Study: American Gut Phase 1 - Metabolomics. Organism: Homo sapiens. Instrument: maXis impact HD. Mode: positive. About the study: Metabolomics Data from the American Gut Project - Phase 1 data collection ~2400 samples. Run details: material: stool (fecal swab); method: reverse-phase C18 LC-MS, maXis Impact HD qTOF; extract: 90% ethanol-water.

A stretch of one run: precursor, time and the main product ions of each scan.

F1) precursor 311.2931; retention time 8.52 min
138.067(6)
151.073(6)
217.098(6)
294.187(8)
311.291(100)

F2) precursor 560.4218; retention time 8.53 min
115.111(16)
117.090(21)
118.094(4)
171.135(6)
175.133(7)
233.173(5)
311.287(5)
312.295(4)
557.440(100)
558.440(28)

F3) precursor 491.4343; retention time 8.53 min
89.058(10)
133.081(4)
239.144(5)
311.292(100)
312.297(21)

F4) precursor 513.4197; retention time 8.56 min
109.004(2)
117.090(4)
159.133(3)
349.269(2)
363.325(2)
395.294(2)
511.364(57)
513.414(100)

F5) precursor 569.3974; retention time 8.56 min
81.029(6)
87.043(4)
115.110(6)
117.088(8)
173.154(8)
214.154(5)
243.179(4)
429.288(4)
566.406(7)
569.403(100)

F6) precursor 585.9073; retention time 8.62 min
89.057(8)
109.100(5)
123.116(5)
199.169(11)
227.199(100)
228.202(16)
247.246(5)
255.231(5)
582.900(12)
585.907(13)

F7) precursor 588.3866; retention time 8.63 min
89.061(11)
133.083(12)
227.200(100)
228.202(30)
255.232(13)
271.228(12)
585.431(25)
585.903(19)
586.417(18)
588.386(99)

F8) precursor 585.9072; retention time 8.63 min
95.087(7)
115.109(6)
176.137(6)
199.131(8)
199.170(7)
227.198(100)
228.204(10)
255.225(9)
583.403(7)
585.916(27)

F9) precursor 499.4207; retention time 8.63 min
98.982(10)
111.122(6)
160.074(56)
161.077(12)
311.301(7)
482.396(8)
482.455(7)
483.392(6)
497.379(100)
499.416(29)

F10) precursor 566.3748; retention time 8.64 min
117.090(13)
177.109(16)
227.197(91)
265.252(11)
282.279(23)
283.261(14)
309.280(15)
310.304(21)
311.294(16)
566.369(100)

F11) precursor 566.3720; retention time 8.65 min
89.058(20)
133.085(11)
175.129(10)
199.167(10)
227.199(100)
282.277(15)
283.280(11)
310.309(13)
311.287(10)
566.376(70)

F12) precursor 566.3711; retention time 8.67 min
87.042(11)
133.085(15)
199.163(10)
227.199(88)
228.203(15)
282.279(18)
283.261(10)
311.296(9)
563.900(9)
566.374(100)
